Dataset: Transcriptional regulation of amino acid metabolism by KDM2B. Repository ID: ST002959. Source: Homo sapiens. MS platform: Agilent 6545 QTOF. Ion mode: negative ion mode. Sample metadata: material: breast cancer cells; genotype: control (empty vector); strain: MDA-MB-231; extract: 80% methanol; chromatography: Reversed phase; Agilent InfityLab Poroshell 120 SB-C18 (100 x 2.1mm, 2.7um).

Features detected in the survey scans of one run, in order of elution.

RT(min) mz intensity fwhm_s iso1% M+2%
2.35 361.1065 7.9e4 4 - -
2.35 363.1073 6.6e4 5 - -
2.35 513.0962 5.5e4 4 25 -
2.35 218.0302 5.3e4 4 - -
2.35 202.0375 5.2e4 5 - -
2.35 120.0143 4.6e4 7 - -
2.35 127.0388 4.4e4 6 - -
2.36 161.0252 1.9e5 23 - -
2.36 190.9969 1.8e5 4 - -
2.36 123.0085 5.7e4 8 - -
2.36 168.0234 4.4e4 5 - -
2.36 284.0251 4.4e4 6 - -
2.36 180.9720 4.3e4 5 - -
2.36 112.0390 4.3e4 36 - -
2.36 248.0226 4.1e4 18 - -
2.37 290.9291 7.6e4 6 - -
2.37 292.9256 7.4e4 6 - -
2.38 231.0982 1.0e5 5 10 -
2.39 132.9450 8.9e4 28 - -
2.39 289.0581 4.5e4 14 - -
2.39 278.0176 3.9e4 7 - -
2.40 309.1092 2.8e5 4 15 -
2.40 190.0169 2.3e5 4 - -
2.40 193.0153 4.9e4 32 - -
2.41 219.0800 5.8e4 3 - -
2.41 235.0712 5.4e4 3 - -
2.42 451.1022 2.6e5 4 15 -
2.42 441.0720 2.3e5 4 - -
2.42 189.0204 1.6e5 66 - -
2.42 481.0918 1.2e5 4 17 -
2.42 767.2361 8.0e4 4 47 -
2.42 443.0688 7.2e4 4 13 -
2.42 360.0864 5.5e4 4 - -
2.43 348.0874 9.2e4 5 11 -
2.43 246.0614 6.1e4 4 - -
2.43 446.1092 4.9e4 5 19 -
2.44 190.9277 2.3e5 4 - -
2.44 235.9252 2.1e5 6 - -
2.44 207.9305 1.2e5 6 - -
2.44 604.9051 8.1e4 7 - -
